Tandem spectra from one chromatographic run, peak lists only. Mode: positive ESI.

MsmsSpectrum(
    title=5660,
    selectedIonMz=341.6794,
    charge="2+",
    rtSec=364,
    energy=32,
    peakList=[(201.1235, 100), (156.0770, 77), (86.0965, 41), (110.0714, 30), (455.2250, 25), (269.1602, 10), (183.1129, 9), (141.1021, 9), (156.1022, 7), (229.1179, 7), (88.0395, 7), (454.2428, 6), (437.2122, 4), (138.0912, 3), (184.0972, 3), (186.0874, 3), (159.0762, 3), (158.0934, 2), (324.6547, 2), (202.1265, 2)]
)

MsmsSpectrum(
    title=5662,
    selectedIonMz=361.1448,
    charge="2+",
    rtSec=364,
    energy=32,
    peakList=[(361.1440, 100), (110.0715, 64), (303.6329, 42), (86.0964, 32), (303.1407, 25), (247.0887, 21), (156.0770, 20), (201.1228, 12), (493.1736, 11), (304.1328, 10), (280.1345, 9), (294.6250, 8), (246.5974, 8), (328.1169, 6), (238.0835, 6), (223.5948, 6), (224.0857, 6), (584.2206, 5), (310.1045, 5), (294.1309, 5), (352.6328, 5), (215.0797, 4), (340.1950, 4), (189.5757, 4), (388.1647, 4), (88.0389, 4), (247.5900, 3), (376.1631, 3), (280.6320, 3), (352.1339, 3), (198.5818, 3), (190.1347, 3), (281.1333, 3), (449.1728, 3), (138.0661, 2), (271.6228, 2)]
)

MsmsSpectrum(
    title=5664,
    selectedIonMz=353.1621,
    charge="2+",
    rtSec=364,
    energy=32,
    peakList=[(156.0770, 100), (353.1633, 78), (110.0714, 60), (201.1236, 37), (86.0968, 17), (269.1611, 11), (366.1279, 9), (229.1192, 9), (414.2004, 8), (343.1611, 7), (682.3555, 6), (340.1957, 6), (683.3394, 6), (157.0806, 6), (178.0572, 5), (477.2116, 5), (415.1891, 5), (156.0476, 4), (227.1365, 4), (87.0553, 4), (88.0397, 4), (202.1271, 4), (295.6490, 4), (159.0766, 4), (251.1495, 4), (344.6522, 4), (120.0812, 4), (408.1831, 3), (183.1137, 3), (549.2571, 3), (156.0997, 3), (141.1035, 3), (550.2619, 3), (521.2676, 3), (339.1582, 3), (294.1461, 3)]
)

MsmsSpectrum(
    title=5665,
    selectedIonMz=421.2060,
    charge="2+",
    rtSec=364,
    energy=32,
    peakList=[(156.0770, 100), (110.0715, 70), (243.1092, 68), (86.0965, 61), (84.0445, 54), (129.0664, 49), (240.0983, 31), (225.0994, 23), (356.1964, 22), (399.2253, 20), (355.1239, 19), (201.1232, 18), (102.0549, 17), (421.2027, 17), (212.1006, 16), (584.3029, 14), (157.0798, 14), (129.1020, 13), (195.0811, 12), (440.2163, 12), (136.0587, 10), (84.0813, 10), (100.9303, 9), (463.2866, 9), (103.7019, 9), (70.2473, 9), (286.3383, 9), (160.0524, 8)]
)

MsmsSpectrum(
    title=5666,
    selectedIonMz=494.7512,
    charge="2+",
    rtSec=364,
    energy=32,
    peakList=[(120.0809, 100), (147.0767, 92), (294.1449, 49), (201.1234, 45), (130.0501, 33), (86.0965, 28), (129.1024, 18), (84.0445, 17), (330.1810, 16), (84.0809, 15), (207.1127, 15), (70.0653, 15), (110.0716, 15), (760.3758, 14), (229.1185, 12), (381.1788, 11), (101.0708, 9), (72.0810, 9), (173.1289, 7), (295.1491, 7), (183.1129, 6), (532.2692, 6), (156.1020, 5), (121.0842, 5), (277.1183, 5), (102.0547, 5), (661.3082, 4), (235.1108, 4), (557.2761, 4), (148.0803, 4), (202.1252, 4), (141.1024, 4), (142.0866, 4), (348.1920, 3), (201.1635, 3), (761.3849, 3)]
)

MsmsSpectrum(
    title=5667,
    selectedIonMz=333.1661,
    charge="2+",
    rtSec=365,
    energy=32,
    peakList=[(156.0770, 100), (110.0714, 60), (188.0710, 57), (183.1131, 37), (201.1237, 34), (86.0963, 31), (155.1182, 25), (437.2152, 19), (88.0395, 17), (205.0974, 16), (115.0503, 16), (269.1589, 10), (146.0602, 10), (455.2286, 9), (340.1961, 8), (319.0941, 8), (141.1023, 8), (323.6934, 7), (289.6524, 7), (438.2142, 6), (314.6942, 5), (157.0807, 5), (289.1568, 5), (315.1963, 5), (84.0448, 4), (156.0991, 4), (211.1083, 4), (280.1328, 4), (301.0868, 4), (138.0913, 4), (280.6463, 4), (225.1025, 4), (251.1508, 4), (141.0661, 3), (70.0290, 3), (69.0704, 3)]
)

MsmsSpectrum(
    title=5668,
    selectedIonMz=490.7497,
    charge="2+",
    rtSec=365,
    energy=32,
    peakList=[(86.0965, 100), (136.0759, 77), (72.0808, 57), (581.2885, 45), (129.1021, 44), (74.0601, 39), (110.0716, 39), (84.0809, 38), (84.0445, 31), (119.0816, 30), (581.7874, 27), (630.8215, 24), (245.0769, 23), (499.7549, 18), (230.1113, 18), (217.0813, 17), (631.3221, 15), (687.3556, 12), (345.1417, 12), (358.1666, 11), (101.0708, 11), (587.2680, 11), (195.0777, 11), (266.1265, 10), (474.1826, 10), (500.2502, 9), (235.1468, 9), (181.0614, 9), (490.7559, 8), (226.1199, 8), (119.0499, 8), (442.7395, 8), (249.0993, 8), (147.1140, 8), (212.1050, 7), (185.1664, 7)]
)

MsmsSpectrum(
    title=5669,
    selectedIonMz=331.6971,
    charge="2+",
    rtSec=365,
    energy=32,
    peakList=[(322.6925, 100), (313.6854, 64), (331.6962, 44), (175.1192, 33), (312.1757, 33), (323.1950, 31), (110.0716, 24), (156.0774, 16), (70.0654, 16), (314.1922, 14), (156.5934, 14), (112.0878, 12), (315.1959, 8), (295.1508, 6), (60.0560, 6), (133.5902, 6), (470.2732, 5), (185.0962, 5), (294.1697, 5), (60.7685, 5), (302.7995, 5), (313.1813, 5), (201.1293, 4), (86.4642, 4), (158.0942, 4), (305.1762, 4), (129.1036, 4), (129.0699, 4), (215.9507, 4), (78.7648, 3)]
)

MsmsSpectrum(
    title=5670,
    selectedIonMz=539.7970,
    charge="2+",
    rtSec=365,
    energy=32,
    peakList=[(86.0965, 100), (185.1650, 82), (642.9993, 61), (643.3325, 46), (129.1024, 39), (84.0445, 39), (642.6689, 30), (102.0551, 25), (84.0809, 25), (213.1596, 25), (101.0710, 24), (140.0704, 19), (231.0975, 18), (203.1026, 16), (637.3273, 14), (643.6641, 14), (606.3251, 13), (622.8384, 13), (636.9959, 13), (259.0921, 12), (605.9966, 12), (672.3741, 12), (226.1187, 11), (131.1182, 11), (185.0925, 11), (243.1397, 10), (213.0880, 10), (242.1504, 10), (184.1085, 10), (241.0819, 10), (215.1393, 9), (649.0121, 9), (573.3057, 8), (209.0922, 8), (623.3402, 8), (793.4451, 8)]
)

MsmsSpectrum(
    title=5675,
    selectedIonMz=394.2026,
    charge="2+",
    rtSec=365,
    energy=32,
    peakList=[(110.0716, 100), (394.2050, 80), (271.0015, 69), (302.0433, 30), (56.1273, 19), (76.6986, 19)]
)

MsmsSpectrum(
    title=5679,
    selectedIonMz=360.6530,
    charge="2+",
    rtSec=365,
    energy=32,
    peakList=[(110.0716, 100), (303.1400, 78), (303.6383, 29), (86.0968, 21), (156.0768, 20), (246.5963, 20), (280.1400, 18), (351.2016, 16), (369.1978, 13), (118.0865, 13), (232.1405, 12), (185.1021, 12), (294.1329, 12), (294.6277, 10), (223.5946, 10), (583.2477, 9), (215.1351, 9), (215.0789, 8), (207.1103, 8), (197.1256, 8), (308.1287, 7), (280.6317, 7), (352.1391, 7), (238.0813, 7), (201.1218, 6), (271.6188, 6), (247.0898, 6), (337.6454, 6), (237.5920, 6), (72.0801, 6), (351.7030, 5), (381.1038, 5), (138.0651, 5), (120.0792, 5), (70.0647, 5), (234.1203, 5)]
)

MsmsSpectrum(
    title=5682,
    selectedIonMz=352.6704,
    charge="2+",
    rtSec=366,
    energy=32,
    peakList=[(352.6707, 100), (156.0770, 85), (110.0716, 71), (201.1240, 41), (414.1971, 18), (229.1202, 14), (343.1602, 13), (86.0964, 12), (682.3468, 11), (334.1489, 10), (521.2686, 8), (549.2670, 8), (87.0556, 7), (88.0392, 7), (178.0582, 7), (295.1563, 7), (269.1627, 7), (476.2225, 6), (158.0927, 5), (339.1621, 5), (408.1829, 5), (186.0882, 5), (120.0806, 4), (209.1396, 4), (344.1617, 4), (436.1771, 4), (183.1138, 4), (433.1028, 4), (567.5133, 4), (157.0768, 4), (290.1620, 4), (327.1710, 4), (228.1362, 4), (527.2705, 4), (567.3211, 4), (156.0998, 3)]
)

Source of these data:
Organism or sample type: Homo sapiens
MS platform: Thermo Q Exactive HF-X Orbitrap
Sample: material: seminal plasma; clinical group: normal semen quality; birth outcome: Live birth; chromatography: Reversed phase; Acquity UPLC HSS T3 C18 (100 x 2.1mm, 1.8um); seminal quality: NSQ
Study: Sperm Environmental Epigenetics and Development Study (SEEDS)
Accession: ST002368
